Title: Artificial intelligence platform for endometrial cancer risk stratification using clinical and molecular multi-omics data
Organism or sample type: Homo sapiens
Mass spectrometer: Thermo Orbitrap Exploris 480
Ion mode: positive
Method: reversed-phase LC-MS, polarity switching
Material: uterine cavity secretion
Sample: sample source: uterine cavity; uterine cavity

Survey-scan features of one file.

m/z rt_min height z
153.066 1.61 1.7e6 -
339.059 1.61 1.6e6 -
564.051 1.61 1.6e6 -
88.023 1.61 1.6e6 -
138.091 1.61 1.3e6 -
85.028 1.61 1.2e6 -
313.052 1.61 1.1e6 -
367.056 1.61 1.0e6 -
97.029 1.61 9.1e5 -
219.037 1.61 8.3e5 -
88.076 1.61 8.2e5 -
383.027 1.61 8.0e5 -
235.014 1.61 7.9e5 -
151.096 1.61 7.7e5 -
146.154 1.61 7.1e5 -
203.139 1.61 7.0e5 -
369.089 1.61 6.9e5 -
124.052 1.61 6.9e5 -
250.986 1.61 6.6e5 -
89.060 1.61 5.9e5 -
279.101 1.61 5.8e5 -
577.978 1.61 5.6e5 -
73.065 1.61 5.2e5 -
263.137 1.61 5.1e5 -
158.154 1.62 6.9e5 -
189.135 1.62 6.2e5 -
574.161 1.63 8.8e5 -
219.170 1.63 8.5e5 -
389.132 1.63 6.2e5 -
306.081 1.64 8.7e6 -
284.099 1.64 3.8e6 1
367.150 1.64 2.9e6 1
217.105 1.65 3.3e6 1
385.129 1.65 1.9e6 1
322.055 1.65 1.9e6 -
195.123 1.65 7.0e5 -
254.137 1.65 5.4e5 -
192.066 1.66 9.0e6 1
209.092 1.66 8.8e6 1
231.074 1.66 5.0e6 1
94.065 1.66 3.3e6 1
136.076 1.66 1.9e6 1
104.992 1.66 1.8e6 -
146.060 1.66 1.6e6 -
174.055 1.66 1.4e6 -
253.056 1.66 1.2e6 -
118.065 1.66 6.5e5 -
119.019 1.67 2.3e6 -
307.060 1.67 6.6e5 -
161.019 1.69 5.0e5 -
378.133 1.70 2.4e6 1
400.115 1.71 9.3e5 -
121.084 1.72 9.7e6 1
210.050 1.72 8.9e6 1
103.054 1.72 8.6e6 1
264.055 1.72 6.3e6 1
280.027 1.72 3.4e6 1
149.060 1.72 3.0e6 1
369.112 1.72 2.6e6 1
131.049 1.72 2.1e6 1
95.049 1.72 1.6e6 -
266.088 1.72 1.6e6 1
107.049 1.72 1.5e6 -
233.100 1.72 1.4e6 -
79.054 1.72 1.4e6 -
222.044 1.72 1.0e6 -
385.084 1.72 9.6e5 -
91.054 1.72 9.5e5 -
391.094 1.72 9.2e5 -
93.070 1.72 7.7e5 -
371.145 1.72 6.9e5 1
248.077 1.73 3.6e6 1
286.037 1.73 2.2e6 1
302.009 1.73 1.5e6 -
270.059 1.73 1.3e6 1
226.024 1.73 1.1e6 -
293.075 1.73 8.0e5 -
368.039 1.73 5.3e5 -
203.053 1.74 9.3e5 -
179.077 1.75 7.0e5 -
161.030 1.76 1.4e6 -
116.986 1.77 3.2e6 -
119.019 1.79 2.6e6 -
104.107 1.80 3.7e6 -
184.082 1.80 9.0e5 -
161.066 1.81 3.8e6 -
104.992 1.81 2.0e6 -
136.048 1.81 1.1e6 -
100.076 1.82 3.7e6 -
101.008 1.82 2.1e6 -
220.118 1.82 1.3e6 1
179.040 1.82 7.3e5 -
163.064 1.82 5.6e5 -
242.100 1.83 9.6e5 -
104.992 1.86 2.1e6 -
174.022 1.86 9.3e5 -
84.081 1.89 9.8e5 -
104.107 1.91 2.8e6 -
258.998 1.96 5.8e5 -
100.076 1.99 6.6e6 1
104.107 1.99 2.7e6 -
119.019 1.99 2.4e6 -
123.055 1.99 2.2e6 -
124.024 1.99 1.9e6 1
104.992 2.00 2.3e6 -
81.070 2.04 1.2e6 -
120.081 2.05 2.6e6 -
123.055 2.06 2.0e6 -
124.024 2.06 1.8e6 -
90.948 2.06 9.4e5 -
104.992 2.11 2.4e6 -
175.005 2.11 1.0e6 -
88.023 2.11 6.9e5 -
247.004 2.13 8.6e5 -
124.024 2.14 1.8e6 -
276.181 2.14 6.2e5 1
821.888 2.20 1.3e6 1
123.055 2.21 1.6e6 -
116.986 2.22 3.6e6 -
838.914 2.23 6.1e5 -
124.024 2.25 1.6e6 -
123.055 2.26 1.5e6 -
371.101 2.30 4.2e6 -
177.007 2.30 1.2e6 -
124.024 2.31 1.6e6 -
104.992 2.32 2.5e6 -
88.023 2.33 8.5e5 -
123.055 2.36 1.5e6 -
72.937 2.38 1.2e6 -
81.070 2.43 9.7e5 -
158.997 2.46 8.4e5 -
172.006 2.46 7.4e5 1
182.079 2.52 7.8e5 -
128.071 2.53 6.7e5 -
113.964 2.54 1.5e6 -
276.181 2.54 1.1e6 1
104.992 2.59 2.5e6 -
132.958 2.61 4.2e6 -
123.055 2.61 1.3e6 -
163.018 2.61 8.5e5 -
223.064 2.62 2.0e6 -
70.013 2.62 1.6e6 -
72.937 2.62 1.2e6 -
356.070 2.63 1.0e6 -
274.976 2.63 6.0e5 -
70.013 2.67 1.4e6 -
88.023 2.69 7.8e5 -
123.055 2.71 1.3e6 -
373.098 2.73 8.1e5 -
225.043 2.74 5.4e5 -
104.992 2.75 2.4e6 -
72.937 2.76 1.4e6 -
134.996 2.79 5.7e5 -
262.982 2.80 2.1e6 -
119.019 2.80 1.7e6 -
821.887 2.83 7.5e6 1
355.070 2.83 3.5e6 -
354.940 2.83 5.6e5 -
843.869 2.85 2.2e6 1
90.948 2.86 1.1e6 -
290.948 2.91 1.1e6 -
217.105 2.92 5.5e6 1
113.964 2.92 1.8e6 -
119.019 2.92 1.6e6 -
372.102 2.92 1.5e6 -
72.937 2.92 1.2e6 -
195.123 2.92 1.0e6 1
299.062 2.92 9.3e5 -
357.066 2.92 7.1e5 -
88.023 2.94 8.8e5 -
193.016 2.94 7.2e5 -
174.022 2.94 6.9e5 -
104.992 2.97 2.6e6 -
150.969 2.99 2.2e6 -
362.086 2.99 1.4e6 -
261.145 3.00 5.1e5 -
88.023 3.02 7.7e5 -
344.985 3.03 1.2e6 -
113.964 3.05 1.8e6 -
72.937 3.06 1.3e6 -
278.954 3.09 1.0e6 -
149.961 3.09 6.2e5 -
242.100 3.10 5.7e5 -
220.118 3.12 1.1e6 1
90.948 3.13 9.8e5 -
114.947 3.13 6.3e5 -
70.013 3.14 1.5e6 -
253.946 3.15 1.3e6 -
80.050 3.15 1.2e6 -
174.980 3.16 5.9e5 -
113.964 3.17 2.0e6 -
88.023 3.17 9.1e5 -
172.977 3.19 6.1e5 -
159.970 3.19 5.1e5 -
104.992 3.22 2.3e6 -
171.990 3.24 7.7e5 -
214.988 3.25 6.1e5 -
388.054 3.25 5.6e5 -
175.985 3.26 1.3e6 -
322.023 3.26 8.9e5 -
